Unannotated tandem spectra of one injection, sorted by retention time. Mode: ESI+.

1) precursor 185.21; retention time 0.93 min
mz = 55.11,57.02,57.09,79.13,81.15,84.13,85.04,93.16,97.16,103.07,107.19,111.15,117.09,118.10,121.10,125.18,126.11,144.14,144.21,162.17,167.27,185.28
rel. int. = 4,4,4,4,3,9,100,4,7,24,7,4,9,10,7,7,8,11,8,5,7,4

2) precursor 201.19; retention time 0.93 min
mz = 57.09,73.01,81.15,95.18,114.08,116.09,123.20,123.24,132.11,133.09,134.12,146.17,150.13,151.23,156.13,160.13,173.17,178.13,178.16,186.28,201.32,201.35
rel. int. = 4,5,9,10,8,15,12,3,100,5,7,5,56,6,8,19,11,4,18,18,23,4

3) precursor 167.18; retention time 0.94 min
mz = 57.02,57.09,75.12,79.13,85.04,93.16,95.14,103.07,107.19,109.17,121.10,121.22,125.19,126.11,139.21,144.14,149.17,149.24,167.24,167.25,167.26,167.27
rel. int. = 10,9,4,6,100,6,5,24,10,6,12,5,4,6,4,6,4,8,6,6,8,9

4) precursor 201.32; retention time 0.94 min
mz = 57.00,57.09,73.01,81.15,95.18,114.08,116.09,123.20,123.24,132.11,134.12,138.10,142.10,150.13,151.23,156.13,160.13,178.13,178.16,186.28,201.32,201.35
rel. int. = 4,3,4,8,7,10,43,8,4,100,6,3,4,18,4,3,33,4,9,9,12,5

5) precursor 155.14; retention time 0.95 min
mz = 67.12,71.12,73.01,73.15,81.15,91.04,95.14,95.18,105.07,109.07,109.17,109.21,114.08,114.20,127.20,128.11,132.10,146.13,150.13,155.14,155.22,155.31
rel. int. = 3,2,100,4,3,79,4,2,1,17,3,2,94,9,3,2,59,2,3,8,3,6

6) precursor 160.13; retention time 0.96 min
mz = 57.00,59.11,60.10,71.03,73.01,74.13,82.15,84.13,86.15,91.04,98.16,100.17,101.16,114.08,116.09,132.10,134.12,142.10,142.23,150.13,160.23,160.26
rel. int. = 26,3,10,4,24,8,7,5,4,13,4,4,4,57,24,100,4,4,5,25,3,13

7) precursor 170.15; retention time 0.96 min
mz = 55.11,55.99,82.15,83.13,84.13,86.15,92.14,93.15,97.06,98.16,110.17,111.15,115.09,128.20,129.08,138.12,147.11,152.26,170.25,170.26,170.29,170.32
rel. int. = 15,34,16,42,27,9,5,5,30,9,16,40,100,53,56,4,17,5,11,25,12,5

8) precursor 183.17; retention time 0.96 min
mz = 55.11,57.02,69.14,79.13,81.15,84.13,85.04,93.16,97.16,103.07,107.19,117.09,118.10,121.08,121.10,125.18,126.11,134.15,144.14,149.24,162.17,167.27
rel. int. = 3,4,3,5,3,3,100,3,6,21,5,10,13,5,9,6,7,3,12,4,7,4

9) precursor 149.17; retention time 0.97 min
mz = 67.12,69.05,78.08,79.13,81.15,82.10,87.08,87.09,89.15,89.60,93.16,95.14,95.18,98.61,100.12,105.11,105.17,110.12,114.08,123.20,128.15,132.11
rel. int. = 21,12,31,14,21,14,16,100,46,28,21,13,32,42,29,24,22,13,68,56,39,12

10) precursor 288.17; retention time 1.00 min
mz = 60.12,70.13,121.15,173.55,175.29,181.07,181.23,208.22,209.09,227.12,237.11,250.16,255.14,265.14,271.45,283.16,287.91,288.39,288.41,288.43,288.46,288.49
rel. int. = 5,16,8,7,9,5,5,7,20,100,6,10,32,15,6,24,12,9,7,7,9,37

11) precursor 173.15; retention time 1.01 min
mz = 55.11,55.99,67.12,71.03,73.01,85.15,90.99,91.04,97.06,99.08,109.02,109.21,114.08,115.09,132.06,132.10,150.09,150.13,155.14,173.17,173.27,173.54
rel. int. = 7,25,9,9,29,10,40,22,7,13,9,8,51,20,32,100,40,19,18,13,7,8

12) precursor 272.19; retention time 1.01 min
mz = 70.13,84.16,85.04,86.18,111.15,126.19,135.18,175.07,193.10,194.27,211.13,221.12,226.33,231.31,237.35,249.15,254.39,272.36,272.38,272.42,272.43,272.45
rel. int. = 21,13,19,10,9,17,16,18,26,12,9,11,9,100,9,12,9,15,98,30,13,11

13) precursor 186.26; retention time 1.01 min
mz = 53.09,55.07,56.11,60.10,69.10,70.13,80.13,81.11,84.13,96.14,97.12,98.16,108.15,109.14,114.17,126.18,127.16,138.19,144.21,168.23,186.26,186.30
rel. int. = 4,3,3,7,7,4,5,6,11,29,11,24,4,8,3,37,5,100,57,14,24,8

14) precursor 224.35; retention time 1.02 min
mz = 57.00,58.12,60.14,73.01,79.13,91.04,91.14,93.16,98.07,114.08,115.06,121.18,132.11,142.10,156.13,160.13,165.22,178.13,201.17,224.31,224.35,224.39
rel. int. = 8,4,2,6,5,4,5,21,9,100,2,8,18,53,4,24,12,3,2,5,41,4

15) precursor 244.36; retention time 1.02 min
mz = 70.13,72.15,84.13,84.16,85.04,116.19,134.11,144.14,162.17,173.55,184.27,185.28,213.30,226.33,229.14,244.32,244.35,244.36,244.37,244.40,244.41
rel. int. = 47,100,17,20,14,20,14,10,15,16,32,18,17,18,7,14,18,62,15,25,14

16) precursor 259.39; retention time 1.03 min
mz = 112.15,124.16,151.24,163.25,170.25,183.26,184.27,185.28,199.31,208.29,211.32,212.29,213.30,214.31,223.33,241.36,244.35,259.39
rel. int. = 1,1,2,2,2,1,27,6,2,1,1,4,12,2,5,2,26,100

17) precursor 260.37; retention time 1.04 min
mz = 56.11,74.13,84.16,88.16,153.17,184.27,185.27,186.28,213.30,214.30,214.32,224.33,242.34,244.35,245.35,260.39,260.45
rel. int. = 3,2,7,3,1,7,18,4,3,8,3,5,3,2,24,100,2

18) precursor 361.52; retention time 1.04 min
mz = 184.27,237.32,244.35,268.37,269.38,270.38,287.41,293.40,296.39,297.40,315.43,316.44,328.45,331.48,346.48,361.52
rel. int. = 2,1,4,5,23,2,2,2,6,2,3,1,9,2,6,100

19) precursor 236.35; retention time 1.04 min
mz = 60.10,69.10,81.11,84.13,96.14,97.12,98.16,109.14,116.19,126.18,127.16,138.19,144.21,168.23,186.26,204.29,208.22,236.33,236.35,236.36,236.38,236.40
rel. int. = 6,2,3,31,13,7,12,4,2,58,3,100,38,18,21,19,2,5,2,15,2,4

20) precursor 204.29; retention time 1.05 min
mz = 60.10,61.09,69.10,70.13,72.12,80.13,81.11,84.13,96.14,97.12,98.16,99.14,109.14,126.18,127.16,138.19,144.21,168.23,186.26,204.29,204.30,204.33
rel. int. = 6,2,4,2,2,3,4,37,21,8,15,2,6,45,3,100,37,9,9,5,3,4

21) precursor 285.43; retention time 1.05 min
mz = 56.11,138.19,151.19,195.31,197.29,224.34,225.35,226.36,239.34,239.38,249.37,252.36,253.37,270.39,285.39,285.43,285.46
rel. int. = 1,2,1,3,18,10,10,5,15,7,1,11,2,16,1,100,1

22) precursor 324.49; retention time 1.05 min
mz = 74.13,84.13,85.11,87.13,97.12,98.16,115.15,116.19,118.20,127.16,130.22,139.18,145.19,146.23,160.26,274.40,288.43,292.43,306.46,324.47,324.49,324.50
rel. int. = 34,11,24,16,6,13,6,15,12,13,54,6,6,69,32,23,10,72,52,14,100,13

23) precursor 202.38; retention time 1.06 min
mz = 57.13,60.10,62.12,84.16,85.04,85.15,98.16,102.19,110.17,116.09,123.24,128.20,132.10,133.11,142.23,146.26,162.17,184.28,202.31,202.34,202.38
rel. int. = 3,2,24,3,2,7,2,59,3,1,3,3,2,1,3,2,1,2,6,2,100

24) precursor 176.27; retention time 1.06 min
mz = 56.11,74.13,82.15,84.13,95.11,98.16,99.14,102.16,116.19,127.16,144.21,144.24,158.24,159.22,176.26,176.27,176.28,176.30
rel. int. = 23,4,2,100,1,5,3,2,42,2,28,5,5,6,2,9,3,3

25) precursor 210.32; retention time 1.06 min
mz = 98.19,100.12,114.08,115.09,118.15,128.11,128.15,129.08,132.10,134.23,136.21,137.22,146.13,146.17,150.24,164.27,166.25,173.54,192.29,210.28,210.32,210.36
rel. int. = 3,3,14,3,9,9,8,3,3,3,83,6,3,18,5,4,4,5,15,9,100,62

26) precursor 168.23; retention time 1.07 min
mz = 69.10,80.13,81.11,85.04,96.14,97.12,98.16,122.18,122.22,126.18,127.10,127.16,131.11,136.17,138.19,140.21,150.20,150.24,150.28,168.23,168.27,168.30
rel. int. = 9,9,7,6,78,7,13,7,8,31,7,8,5,7,80,11,7,14,7,38,30,100

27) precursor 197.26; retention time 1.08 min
mz = 65.10,73.01,81.15,91.04,93.13,95.18,99.10,105.17,107.19,114.08,115.08,119.20,123.20,129.14,132.10,133.23,137.23,179.28,197.23,197.29,197.31,197.32
rel. int. = 100,22,12,12,41,13,40,11,12,38,14,11,12,28,23,15,16,23,19,9,25,87

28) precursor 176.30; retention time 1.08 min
mz = 56.11,74.13,82.15,84.13,95.11,98.16,99.14,102.16,107.10,116.19,127.16,144.21,144.24,158.24,159.22,176.26,176.27,176.28,176.30
rel. int. = 20,3,2,100,1,3,2,2,1,41,1,25,4,5,6,2,8,5,2

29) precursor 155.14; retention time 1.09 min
mz = 67.12,71.12,73.01,81.15,91.04,95.11,95.14,99.14,109.07,109.17,114.08,114.20,123.13,127.20,132.11,150.13,155.14,155.19,155.22,155.24,155.27,155.31
rel. int. = 5,4,100,4,86,8,9,4,19,2,94,6,3,3,61,4,6,6,3,2,2,4

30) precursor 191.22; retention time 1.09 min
mz = 55.07,55.11,61.07,63.09,65.10,66.11,71.12,73.06,81.11,83.13,85.11,93.13,94.13,99.10,106.07,111.15,129.14,150.09,191.22,191.27,191.30,191.31
rel. int. = 1,1,2,6,100,1,1,7,1,4,2,37,1,37,3,4,31,1,11,2,1,2

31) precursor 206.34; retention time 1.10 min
mz = 71.12,74.13,85.11,88.16,97.12,98.16,99.14,114.17,115.15,116.16,117.11,118.20,132.23,142.23,145.13,156.22,174.29,188.29,206.30,206.32,206.34,206.36
rel. int. = 5,18,2,8,3,14,13,8,2,2,2,10,5,6,3,9,17,5,5,100,27,11

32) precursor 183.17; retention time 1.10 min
mz = 57.00,59.99,67.12,73.01,81.15,91.04,95.14,95.18,109.17,114.08,119.09,123.20,132.11,137.09,142.10,142.12,155.14,160.13,168.26,183.17,183.28,183.29
rel. int. = 14,2,1,22,2,11,1,3,2,100,6,4,56,1,13,2,6,20,3,2,2,6

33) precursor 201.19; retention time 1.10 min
mz = 57.00,60.10,70.13,73.01,81.15,95.18,114.08,116.09,123.20,132.10,133.09,134.12,142.10,150.13,151.23,156.13,160.13,168.20,178.13,178.16,201.27,201.32
rel. int. = 5,3,23,3,5,5,12,42,5,100,3,4,4,22,4,4,28,4,3,7,8,6

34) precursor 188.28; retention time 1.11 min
mz = 55.07,55.11,57.09,60.10,69.10,72.12,83.13,84.13,85.11,86.15,93.13,110.17,111.15,126.18,128.20,129.18,146.23,170.25,188.18,188.28,188.31
rel. int. = 2,19,8,54,2,36,51,27,100,22,1,16,69,11,56,25,27,17,1,18,21

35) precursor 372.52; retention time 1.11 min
mz = 73.10,75.12,83.13,85.11,87.13,97.12,99.14,101.16,111.15,127.16,129.18,141.16,145.19,147.21,155.19,159.19,159.22,173.22,173.54,177.25,287.36,305.39
rel. int. = 9,89,21,49,15,12,13,7,28,13,23,100,8,13,33,12,9,11,8,14,9,9

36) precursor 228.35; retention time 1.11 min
mz = 70.13,80.13,88.13,95.18,102.07,120.09,122.22,126.14,126.18,136.21,142.10,146.17,150.24,164.13,164.27,168.27,210.32,228.31,228.33,228.35,228.39,228.46
rel. int. = 10,19,15,15,3,12,53,4,18,10,3,5,25,5,12,80,16,13,9,100,26,13

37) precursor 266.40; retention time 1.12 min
mz = 69.10,70.13,83.13,97.12,99.14,111.15,127.16,146.85,162.25,169.22,173.54,182.26,191.27,197.24,208.30,208.34,209.30,222.37,232.35,250.35,250.37,250.39
rel. int. = 37,42,29,54,30,37,44,31,29,57,52,29,36,100,28,55,31,29,33,55,31,74

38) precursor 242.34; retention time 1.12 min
mz = 70.13,114.08,116.09,132.11,134.12,150.13,155.14,160.13,162.22,173.17,173.55,178.16,182.30,201.20,201.27,224.35,242.34,242.36,242.38,242.39,242.42,242.43
rel. int. = 3,3,24,100,9,53,3,57,5,9,2,80,3,9,5,2,19,3,13,3,8,3

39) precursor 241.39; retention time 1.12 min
mz = 55.11,81.15,95.18,114.08,115.10,116.09,132.11,134.12,145.10,150.13,159.13,160.13,162.22,173.54,178.16,181.27,200.40,201.18,223.33,241.36,241.39,241.43
rel. int. = 2,2,2,5,2,52,92,6,6,19,2,100,3,2,32,2,3,2,3,8,21,3

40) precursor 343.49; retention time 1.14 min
mz = 85.11,145.19,193.29,247.35,251.35,253.37,255.35,265.38,268.37,282.40,283.41,284.42,297.40,297.44,310.42,311.43,328.45,343.49
rel. int. = 1,1,2,2,2,4,7,1,1,6,7,3,11,7,6,2,8,100

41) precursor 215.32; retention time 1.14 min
mz = 55.11,60.10,69.10,70.13,72.15,81.15,84.13,95.18,96.14,97.12,98.16,114.17,116.19,126.18,132.10,134.06,137.23,150.09,152.09,156.22,215.32,215.35
rel. int. = 12,16,7,18,32,15,27,24,18,40,29,100,45,42,10,10,15,4,7,86,20,19

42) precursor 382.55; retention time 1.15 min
mz = 69.10,84.13,85.11,96.14,97.12,98.16,109.14,111.15,126.18,127.16,138.19,139.20,144.21,168.23,186.26,187.26,190.30,204.29,205.29,332.46,382.59
rel. int. = 1,9,2,5,3,7,2,5,34,4,100,6,36,29,50,4,8,73,6,5,6

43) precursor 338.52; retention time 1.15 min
mz = 74.13,85.11,88.16,98.16,105.17,118.20,127.17,130.22,142.23,144.24,160.26,174.29,204.34,306.46,320.49,338.50,338.52,338.53
rel. int. = 26,7,12,14,9,21,2,11,9,15,100,9,17,28,23,23,85,14

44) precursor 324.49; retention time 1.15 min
mz = 60.10,69.10,74.13,84.13,85.11,87.13,98.16,123.17,127.16,130.22,139.18,146.23,167.20,260.37,274.40,292.43,293.43,306.46,324.47,324.49,324.50,324.54
rel. int. = 9,6,16,10,7,26,14,4,8,63,4,21,4,13,12,100,9,10,15,66,52,10

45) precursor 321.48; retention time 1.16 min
mz = 135.18,152.22,154.20,161.23,162.27,176.25,177.24,193.29,194.27,195.26,235.34,253.37,263.30,289.43,290.45,321.43,321.46,321.48,321.50
rel. int. = 35,26,11,26,27,27,30,71,64,35,100,99,13,43,52,34,84,72,59

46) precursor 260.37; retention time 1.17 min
mz = 98.16,99.14,112.15,123.19,137.22,138.16,152.22,153.23,154.24,155.24,161.26,165.24,183.27,187.27,201.29,213.31,215.32,225.32
rel. int. = 18,17,7,14,21,5,29,68,13,31,23,22,45,20,22,17,100,49

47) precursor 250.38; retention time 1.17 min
mz = 84.13,85.11,98.16,105.14,109.14,124.10,126.18,138.19,140.21,146.85,158.24,168.23,200.29,204.28,218.32,232.31,232.33,250.33,250.35,250.39,250.43
rel. int. = 8,5,6,7,2,3,14,33,5,2,5,8,8,10,9,24,7,7,45,100,24

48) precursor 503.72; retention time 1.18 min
mz = 75.12,85.11,97.12,99.14,111.15,116.19,118.84,127.16,129.23,145.19,155.19,173.54,244.35,245.34,259.39,299.46,429.61,471.67,486.73,503.69,503.72,503.79
rel. int. = 2,6,4,2,3,3,2,3,2,2,4,16,3,3,6,3,9,3,2,3,100,2

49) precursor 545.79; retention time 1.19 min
mz = 94.24,111.15,126.18,138.19,173.54,173.55,177.25,204.29,245.25,260.37,261.38,275.43,286.43,287.36,287.43,295.96,305.25,308.47,327.20,359.16,377.54,528.63
rel. int. = 2,3,2,2,5,11,2,3,2,39,7,2,100,3,23,2,2,2,2,2,2,1

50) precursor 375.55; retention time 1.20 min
mz = 184.27,213.30,244.35,256.36,257.37,283.41,285.39,310.42,311.43,315.43,316.44,331.48,332.48,342.48,360.51,375.55
rel. int. = 2,2,4,5,5,3,2,5,3,3,8,16,2,3,4,100

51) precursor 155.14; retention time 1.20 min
mz = 67.12,71.12,73.01,79.13,81.15,91.04,95.14,109.07,114.08,123.13,127.20,132.10,137.20,155.14,155.19,155.22,155.31
rel. int. = 3,2,79,2,2,69,6,9,100,1,2,23,4,2,2,3,3

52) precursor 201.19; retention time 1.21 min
mz = 55.11,57.00,57.09,70.13,81.15,95.18,114.08,116.09,123.20,130.22,132.11,134.12,142.10,150.13,151.23,156.13,160.13,178.16,201.27,201.30,201.32,201.35
rel. int. = 3,4,4,8,5,5,13,41,5,15,100,4,4,19,4,4,26,9,7,7,4,3

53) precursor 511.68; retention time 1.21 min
mz = 81.15,85.11,97.12,111.15,131.16,131.22,165.18,165.25,173.54,181.23,199.26,215.28,217.29,233.31,243.33,261.36,287.40,475.63,493.65,494.66,511.68,511.76
rel. int. = 6,10,7,6,9,8,8,8,8,9,11,10,9,10,9,10,21,6,39,16,100,7

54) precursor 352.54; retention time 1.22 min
mz = 74.13,85.11,88.16,97.12,98.16,112.19,116.19,118.20,132.23,142.23,160.26,173.54,174.29,320.49,335.46,352.49,352.53,352.55
rel. int. = 17,8,20,5,21,12,12,12,13,13,17,12,100,15,9,17,56,65

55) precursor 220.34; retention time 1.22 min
mz = 60.10,83.13,84.13,85.11,86.15,99.14,110.17,111.15,115.09,128.20,138.12,146.23,152.22,170.25,188.28,188.31,220.26,220.31,220.35,220.37
rel. int. = 16,13,13,9,12,7,24,10,3,24,1,16,11,14,35,7,3,23,100,16

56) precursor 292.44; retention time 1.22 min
mz = 84.13,85.11,87.13,114.17,139.18,169.22,173.54,192.33,194.29,201.18,231.34,249.37,251.30,260.37,260.41,274.40,274.42,275.38,292.41,292.44,292.48
rel. int. = 3,2,2,4,1,1,3,4,2,1,3,7,4,2,4,3,4,4,19,100,29

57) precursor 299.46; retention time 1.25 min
mz = 138.19,138.23,164.05,173.54,174.04,192.07,193.29,224.34,225.35,231.34,236.10,239.38,252.36,253.37,254.13,255.35,267.40,284.42,299.42,299.42,299.46
rel. int. = 2,2,1,2,1,1,2,16,20,2,1,11,23,14,1,2,2,12,2,2,100

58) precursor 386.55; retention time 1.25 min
mz = 71.12,75.12,83.13,85.11,87.13,97.12,99.14,101.16,111.15,115.15,127.16,129.18,145.19,155.19,169.22,173.22,173.54,187.25,205.27,283.36,386.52,386.55
rel. int. = 12,30,25,56,28,28,34,12,37,14,50,18,12,88,100,33,12,20,33,12,18,20

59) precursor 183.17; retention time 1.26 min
mz = 57.00,73.01,81.15,91.04,93.16,95.18,109.07,109.17,114.08,119.06,119.09,123.20,132.11,137.09,142.10,142.12,155.14,160.13,183.17,183.28,183.29,183.34
rel. int. = 13,20,2,11,2,3,2,2,100,2,7,6,54,2,12,2,8,18,3,2,2,2

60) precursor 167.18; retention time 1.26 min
mz = 57.02,57.09,75.12,79.13,85.04,93.16,95.14,103.07,107.19,109.17,121.10,121.22,125.20,135.19,139.21,144.14,149.17,149.24,167.24,167.25,167.27,167.28
rel. int. = 8,8,3,6,100,5,5,20,10,8,7,4,4,5,4,3,5,6,5,12,8,7

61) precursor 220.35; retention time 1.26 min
mz = 60.10,69.10,83.13,85.11,86.15,110.17,111.15,115.09,128.20,138.12,146.23,152.22,170.25,174.30,188.28,190.22,202.32,220.26,220.31,220.35,220.37,220.39
rel. int. = 10,1,7,3,8,15,6,2,15,1,11,6,9,12,22,1,9,6,16,100,9,7

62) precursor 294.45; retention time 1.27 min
mz = 83.13,85.11,111.15,126.18,132.10,142.23,144.21,160.26,173.54,182.26,196.29,212.15,230.17,230.18,244.36,262.39,277.39,294.36,294.42,294.45,294.46,294.50
rel. int. = 5,3,4,6,7,3,9,5,5,4,4,9,4,3,11,31,5,17,36,16,100,21

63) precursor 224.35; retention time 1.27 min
mz = 57.00,58.12,73.01,79.13,91.04,93.16,98.07,114.08,121.18,132.11,138.10,142.10,156.13,160.13,165.22,165.27,178.13,201.17,206.32,224.31,224.35,224.39
rel. int. = 9,2,6,2,5,9,10,100,4,18,2,57,3,23,6,2,2,2,2,3,26,16

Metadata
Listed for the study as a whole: Synechococcus, environmental samples
Instrument: Orbitrap ID-X
Preparation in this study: Solid-phase extraction (PPL) of marine DOM and algal extracts; LC-MS/MS on Orbitrap ID-X, positive mode, data-dependent MS2.
Sample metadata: method: Orbitrap ID-X, positive mode, MS2; extract: PPL solid-phase extraction
Data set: DOM Interlab-LCMS 2021 - lab13
MassIVE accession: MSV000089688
